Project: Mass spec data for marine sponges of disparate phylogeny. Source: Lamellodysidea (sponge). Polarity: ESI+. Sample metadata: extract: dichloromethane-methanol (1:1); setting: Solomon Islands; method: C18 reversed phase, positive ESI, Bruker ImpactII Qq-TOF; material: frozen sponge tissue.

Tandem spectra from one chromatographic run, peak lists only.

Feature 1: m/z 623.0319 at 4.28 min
m/z (Th) | 289.9428 | 331.9522 | 351.9590 | 393.9699 | 413.9765 | 415.9720 | 455.9888 | 475.9937 | 477.9897 | 540.0057 | 541.0120 | 558.0170 | 623.0324
Relative | 92 | 173 | 149 | 259 | 165 | 162 | 201 | 233 | 345 | 765 | 96 | 276 | 999

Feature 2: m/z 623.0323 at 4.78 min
m/z (Th) | 289.9434 | 331.9535 | 351.9609 | 393.9697 | 413.9783 | 415.9721 | 455.9879 | 475.9942 | 477.9886 | 540.0065 | 541.0063 | 558.0165 | 623.0324
Relative | 87 | 179 | 137 | 303 | 167 | 153 | 252 | 361 | 425 | 777 | 129 | 291 | 999

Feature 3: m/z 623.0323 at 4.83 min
m/z (Th) | 269.9364 | 289.9440 | 331.9536 | 351.9597 | 393.9695 | 413.9752 | 415.9719 | 455.9863 | 475.9932 | 477.9891 | 540.0060 | 541.0085 | 558.0159 | 623.0317
Relative | 99 | 101 | 180 | 121 | 312 | 219 | 151 | 271 | 273 | 408 | 847 | 95 | 412 | 999

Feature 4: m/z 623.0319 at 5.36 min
m/z (Th) | 269.9357 | 331.9528 | 351.9594 | 393.9705 | 413.9760 | 415.9723 | 455.9870 | 475.9930 | 477.9895 | 540.0052 | 541.0086 | 558.0168 | 623.0316
Relative | 101 | 163 | 138 | 389 | 154 | 218 | 291 | 295 | 402 | 893 | 104 | 304 | 999

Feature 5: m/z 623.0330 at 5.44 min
m/z (Th) | 289.9425 | 331.9529 | 351.9598 | 393.9704 | 413.9759 | 415.9740 | 455.9871 | 475.9929 | 477.9885 | 540.0051 | 541.0099 | 558.0172 | 623.0315
Relative | 98 | 210 | 140 | 315 | 185 | 144 | 309 | 286 | 356 | 855 | 94 | 334 | 999

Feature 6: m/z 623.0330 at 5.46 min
m/z (Th) | 289.9432 | 331.9538 | 351.9608 | 393.9700 | 413.9762 | 415.9721 | 455.9867 | 475.9917 | 477.9893 | 540.0063 | 558.0173 | 623.0320
Relative | 143 | 203 | 118 | 338 | 178 | 181 | 245 | 280 | 363 | 904 | 296 | 999

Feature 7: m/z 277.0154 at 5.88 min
m/z (Th) | 181.0756 | 195.0913 | 196.0980 | 259.9942 | 260.9969 | 261.9920 | 262.9952 | 275.0173 | 277.0154
Relative | 36 | 136 | 79 | 347 | 59 | 362 | 44 | 943 | 999

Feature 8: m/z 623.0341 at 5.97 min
m/z (Th) | 331.9525 | 351.9594 | 393.9714 | 413.9756 | 415.9728 | 455.9870 | 475.9932 | 477.9905 | 540.0054 | 558.0165 | 623.0322
Relative | 263 | 156 | 305 | 233 | 191 | 249 | 291 | 419 | 887 | 358 | 999

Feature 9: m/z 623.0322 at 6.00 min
m/z (Th) | 289.9415 | 331.9524 | 351.9601 | 393.9711 | 413.9757 | 415.9725 | 455.9886 | 475.9951 | 477.9885 | 540.0065 | 541.0114 | 558.0178 | 623.0321
Relative | 131 | 215 | 155 | 277 | 174 | 168 | 296 | 295 | 400 | 822 | 109 | 328 | 999

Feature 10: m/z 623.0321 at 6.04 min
m/z (Th) | 289.9419 | 331.9539 | 351.9613 | 393.9699 | 413.9781 | 415.9716 | 455.9869 | 475.9950 | 477.9889 | 540.0057 | 558.0172 | 623.0319
Relative | 156 | 156 | 159 | 254 | 175 | 160 | 267 | 289 | 344 | 782 | 341 | 999

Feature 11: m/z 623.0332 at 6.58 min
m/z (Th) | 331.9544 | 351.9588 | 393.9697 | 413.9778 | 415.9710 | 455.9861 | 475.9928 | 477.9888 | 540.0057 | 558.0162 | 623.0313
Relative | 190 | 107 | 407 | 158 | 131 | 199 | 218 | 271 | 765 | 276 | 999

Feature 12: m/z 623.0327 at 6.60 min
m/z (Th) | 125.9911 | 289.9413 | 331.9534 | 351.9587 | 393.9707 | 395.9668 | 413.9767 | 415.9714 | 455.9871 | 475.9935 | 477.9893 | 540.0060 | 558.0184 | 623.0326
Relative | 108 | 130 | 207 | 113 | 302 | 112 | 185 | 141 | 294 | 295 | 340 | 793 | 265 | 999

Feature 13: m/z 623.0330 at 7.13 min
m/z (Th) | 269.9357 | 289.9417 | 331.9539 | 393.9702 | 413.9770 | 415.9716 | 455.9865 | 475.9933 | 477.9895 | 540.0053 | 558.0162 | 623.0317
Relative | 90 | 138 | 167 | 269 | 187 | 157 | 247 | 240 | 410 | 801 | 262 | 999

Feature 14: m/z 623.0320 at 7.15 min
m/z (Th) | 125.9915 | 269.9362 | 289.9434 | 290.9257 | 291.9381 | 331.9538 | 351.9597 | 353.9568 | 373.9633 | 393.9715 | 413.9762 | 415.9725 | 455.9871 | 457.9822 | 475.9922 | 477.9890 | 540.0058 | 541.0071 | 558.0154 | 623.0323
Relative | 74 | 79 | 91 | 70 | 83 | 191 | 132 | 80 | 69 | 296 | 192 | 170 | 275 | 102 | 265 | 426 | 802 | 124 | 331 | 999

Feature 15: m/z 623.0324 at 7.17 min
m/z (Th) | 125.9916 | 267.9400 | 269.9364 | 274.9316 | 289.9431 | 290.9265 | 291.9399 | 329.9589 | 331.9531 | 333.9496 | 349.9628 | 351.9602 | 353.9566 | 357.9534 | 359.9517 | 393.9707 | 395.9659 | 413.9771 | 415.9722 | 455.9878 | 457.9828 | 475.9944 | 477.9898 | 540.0060 | 541.0078 | 558.0159 | 623.0328
Relative | 77 | 58 | 80 | 56 | 100 | 62 | 55 | 52 | 150 | 56 | 48 | 120 | 53 | 62 | 55 | 263 | 54 | 158 | 140 | 214 | 70 | 255 | 366 | 752 | 102 | 299 | 999

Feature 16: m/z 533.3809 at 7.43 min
m/z (Th) | 194.1279 | 531.3646 | 533.3817
Relative | 48 | 103 | 999

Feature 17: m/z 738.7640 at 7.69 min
m/z (Th) | 276.9697 | 278.9685 | 378.8783 | 379.8820 | 380.8762 | 381.8800 | 382.8744 | 383.8780 | 398.8868 | 400.8852
Relative | 109 | 118 | 374 | 47 | 999 | 92 | 401 | 32 | 79 | 35

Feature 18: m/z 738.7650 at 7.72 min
m/z (Th) | 276.9698 | 278.9674 | 378.8782 | 379.8811 | 380.8760 | 381.8793 | 382.8745 | 396.8877 | 398.8874 | 400.8849
Relative | 112 | 103 | 370 | 54 | 999 | 93 | 443 | 39 | 80 | 33

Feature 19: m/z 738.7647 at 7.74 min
m/z (Th) | 276.9705 | 278.9685 | 378.8788 | 379.8821 | 380.8761 | 381.8792 | 382.8745 | 383.8775 | 398.8866
Relative | 59 | 79 | 415 | 57 | 999 | 92 | 381 | 46 | 84

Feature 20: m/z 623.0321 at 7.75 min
m/z (Th) | 331.9542 | 351.9594 | 393.9700 | 413.9774 | 415.9711 | 455.9879 | 475.9937 | 477.9893 | 540.0065 | 558.0176 | 623.0322
Relative | 163 | 126 | 276 | 140 | 143 | 184 | 258 | 318 | 776 | 276 | 999

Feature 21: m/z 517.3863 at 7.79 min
m/z (Th) | 499.3768 | 500.3775 | 515.3702 | 517.3869
Relative | 94 | 34 | 333 | 999

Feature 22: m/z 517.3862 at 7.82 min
m/z (Th) | 499.3780 | 514.3902 | 515.3714 | 517.3859
Relative | 69 | 51 | 410 | 999

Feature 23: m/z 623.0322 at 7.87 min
m/z (Th) | 125.9915 | 289.9440 | 331.9526 | 393.9697 | 413.9750 | 415.9725 | 455.9879 | 475.9940 | 477.9887 | 540.0059 | 541.0079 | 558.0165 | 623.0302
Relative | 95 | 133 | 159 | 250 | 153 | 134 | 233 | 258 | 341 | 731 | 112 | 272 | 999

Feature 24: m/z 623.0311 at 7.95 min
m/z (Th) | 331.9544 | 351.9597 | 393.9702 | 413.9772 | 415.9725 | 455.9866 | 475.9927 | 477.9896 | 540.0063 | 541.0095 | 558.0173 | 623.0327
Relative | 181 | 163 | 315 | 153 | 224 | 237 | 229 | 358 | 748 | 115 | 324 | 999

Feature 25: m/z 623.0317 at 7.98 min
m/z (Th) | 331.9542 | 351.9601 | 393.9702 | 413.9751 | 415.9724 | 455.9878 | 457.9813 | 475.9941 | 477.9895 | 540.0065 | 558.0174 | 623.0325
Relative | 188 | 189 | 353 | 212 | 188 | 234 | 121 | 223 | 386 | 782 | 279 | 999

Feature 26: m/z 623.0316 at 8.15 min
m/z (Th) | 125.9910 | 215.1771 | 331.9529 | 351.9604 | 393.9701 | 413.9763 | 415.9727 | 423.3605 | 441.3711 | 455.9859 | 475.9935 | 477.9889 | 540.0054 | 558.0168 | 623.0319
Relative | 116 | 128 | 151 | 135 | 246 | 192 | 147 | 197 | 214 | 217 | 276 | 389 | 788 | 262 | 999

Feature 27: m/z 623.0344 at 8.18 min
m/z (Th) | 331.9525 | 351.9590 | 393.9694 | 413.9754 | 415.9710 | 423.3609 | 455.9883 | 475.9932 | 477.9886 | 540.0055 | 558.0164 | 623.0335
Relative | 158 | 138 | 397 | 178 | 158 | 187 | 258 | 341 | 457 | 895 | 351 | 999

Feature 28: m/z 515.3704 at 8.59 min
m/z (Th) | 194.1271 | 513.3581 | 515.3702
Relative | 29 | 28 | 999

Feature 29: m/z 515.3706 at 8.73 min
m/z (Th) | 513.3543 | 515.3699
Relative | 233 | 999

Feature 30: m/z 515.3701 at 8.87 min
m/z (Th) | 513.3561 | 515.3704
Relative | 178 | 999

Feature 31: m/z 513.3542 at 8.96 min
m/z (Th) | 217.1185 | 513.3550
Relative | 49 | 999

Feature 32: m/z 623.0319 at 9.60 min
m/z (Th) | 331.9528 | 351.9585 | 393.9702 | 413.9760 | 415.9748 | 455.9866 | 475.9931 | 477.9896 | 540.0063 | 558.0163 | 623.0314
Relative | 194 | 149 | 347 | 206 | 172 | 225 | 340 | 305 | 853 | 239 | 999

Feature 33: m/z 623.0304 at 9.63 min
m/z (Th) | 331.9539 | 351.9592 | 393.9696 | 413.9758 | 415.9723 | 455.9870 | 475.9923 | 477.9892 | 540.0054 | 558.0183 | 623.0326
Relative | 159 | 159 | 386 | 183 | 162 | 243 | 294 | 390 | 793 | 294 | 999

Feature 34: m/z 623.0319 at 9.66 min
m/z (Th) | 269.9368 | 289.9424 | 331.9535 | 351.9595 | 393.9703 | 413.9761 | 415.9739 | 455.9874 | 475.9943 | 477.9904 | 540.0056 | 541.0090 | 558.0177 | 623.0325
Relative | 135 | 151 | 181 | 147 | 311 | 209 | 176 | 252 | 259 | 351 | 790 | 129 | 319 | 999

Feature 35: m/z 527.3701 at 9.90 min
m/z (Th) | 527.3705
Relative | 999

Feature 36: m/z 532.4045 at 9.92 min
m/z (Th) | 497.3579 | 529.3845 | 530.3896 | 532.4052
Relative | 91 | 554 | 400 | 999

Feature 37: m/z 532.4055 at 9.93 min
m/z (Th) | 208.1420 | 529.3846 | 530.3883 | 532.4051
Relative | 83 | 639 | 422 | 999

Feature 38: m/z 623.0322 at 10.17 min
m/z (Th) | 331.9530 | 393.9707 | 413.9782 | 455.9878 | 475.9933 | 477.9887 | 540.0058 | 558.0167 | 623.0318
Relative | 216 | 318 | 170 | 209 | 242 | 338 | 826 | 246 | 999

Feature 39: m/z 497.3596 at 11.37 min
m/z (Th) | 95.0856 | 176.1156 | 239.2353 | 240.2389 | 313.2742 | 314.2770 | 331.2841 | 332.2869 | 495.3414 | 497.3595
Relative | 27 | 23 | 27 | 35 | 27 | 66 | 26 | 28 | 32 | 999

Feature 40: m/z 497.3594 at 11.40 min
m/z (Th) | 95.0853 | 104.1068 | 176.1167 | 239.2366 | 240.2393 | 313.2743 | 314.2757 | 332.2869 | 495.3444 | 497.3593
Relative | 15 | 15 | 19 | 13 | 17 | 15 | 36 | 16 | 14 | 999

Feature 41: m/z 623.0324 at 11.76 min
m/z (Th) | 125.9914 | 269.9367 | 289.9429 | 290.9287 | 291.9385 | 329.9579 | 331.9537 | 333.9497 | 351.9598 | 373.9645 | 393.9705 | 413.9760 | 415.9708 | 455.9881 | 457.9854 | 475.9925 | 477.9888 | 540.0065 | 541.0090 | 558.0173 | 623.0322
Relative | 76 | 71 | 123 | 74 | 70 | 65 | 185 | 60 | 149 | 82 | 345 | 184 | 170 | 252 | 80 | 319 | 400 | 807 | 129 | 325 | 999

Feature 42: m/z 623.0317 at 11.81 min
m/z (Th) | 125.9916 | 269.9355 | 289.9431 | 290.9274 | 291.9376 | 311.9466 | 331.9530 | 351.9595 | 353.9568 | 373.9641 | 393.9700 | 395.9653 | 413.9760 | 415.9726 | 455.9869 | 457.9829 | 475.9940 | 477.9902 | 540.0056 | 541.0080 | 558.0167 | 623.0323
Relative | 77 | 82 | 112 | 77 | 80 | 58 | 176 | 137 | 51 | 67 | 301 | 56 | 189 | 134 | 240 | 87 | 246 | 348 | 760 | 88 | 309 | 999

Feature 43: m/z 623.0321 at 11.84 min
m/z (Th) | 125.9921 | 269.9367 | 274.9320 | 287.9478 | 289.9431 | 290.9261 | 291.9373 | 311.9468 | 329.9585 | 331.9548 | 333.9490 | 349.9625 | 351.9607 | 353.9557 | 373.9641 | 391.9751 | 393.9699 | 395.9658 | 413.9763 | 415.9720 | 455.9863 | 457.9837 | 475.9935 | 477.9900 | 540.0060 | 541.0103 | 558.0164 | 623.0325
Relative | 65 | 69 | 55 | 55 | 128 | 86 | 51 | 53 | 51 | 172 | 62 | 58 | 137 | 69 | 78 | 56 | 306 | 50 | 226 | 186 | 259 | 78 | 293 | 397 | 885 | 103 | 357 | 999

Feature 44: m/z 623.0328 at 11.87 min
m/z (Th) | 125.9913 | 248.9799 | 269.9359 | 289.9432 | 290.9261 | 291.9389 | 311.9469 | 329.9567 | 331.9536 | 333.9501 | 349.9630 | 351.9594 | 353.9536 | 373.9642 | 393.9698 | 395.9658 | 413.9768 | 415.9727 | 455.9878 | 457.9852 | 475.9937 | 477.9887 | 540.0062 | 541.0085 | 558.0165 | 623.0323
Relative | 72 | 55 | 76 | 118 | 67 | 73 | 57 | 73 | 161 | 62 | 48 | 131 | 69 | 62 | 328 | 59 | 210 | 143 | 276 | 83 | 315 | 396 | 856 | 108 | 266 | 999

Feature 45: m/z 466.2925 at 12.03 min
m/z (Th) | 210.1846 | 270.2056 | 271.2093
Relative | 102 | 999 | 178

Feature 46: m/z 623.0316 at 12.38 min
m/z (Th) | 125.9917 | 269.9355 | 289.9434 | 331.9532 | 351.9605 | 393.9709 | 413.9765 | 415.9728 | 455.9871 | 475.9924 | 477.9878 | 540.0063 | 558.0168 | 623.0327
Relative | 102 | 98 | 136 | 187 | 116 | 304 | 139 | 175 | 194 | 251 | 296 | 725 | 262 | 999

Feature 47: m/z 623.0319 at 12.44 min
m/z (Th) | 331.9525 | 351.9609 | 393.9710 | 413.9763 | 415.9731 | 455.9857 | 475.9933 | 477.9885 | 540.0062 | 541.0097 | 558.0164 | 623.0323
Relative | 126 | 103 | 302 | 212 | 151 | 216 | 227 | 328 | 672 | 104 | 276 | 999

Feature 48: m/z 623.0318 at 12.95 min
m/z (Th) | 331.9519 | 351.9596 | 393.9707 | 413.9765 | 415.9707 | 455.9868 | 475.9928 | 477.9875 | 540.0068 | 558.0170 | 623.0315
Relative | 162 | 122 | 320 | 209 | 182 | 276 | 262 | 355 | 735 | 280 | 999

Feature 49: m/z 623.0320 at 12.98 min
m/z (Th) | 331.9524 | 393.9687 | 413.9767 | 415.9723 | 455.9877 | 475.9936 | 477.9885 | 540.0056 | 558.0164 | 623.0320
Relative | 233 | 406 | 172 | 202 | 223 | 275 | 453 | 841 | 324 | 999

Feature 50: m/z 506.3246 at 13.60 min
m/z (Th) | 170.0814 | 296.2224 | 310.2367 | 311.2410
Relative | 51 | 145 | 999 | 182

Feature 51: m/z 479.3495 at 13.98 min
m/z (Th) | 479.3492
Relative | 999
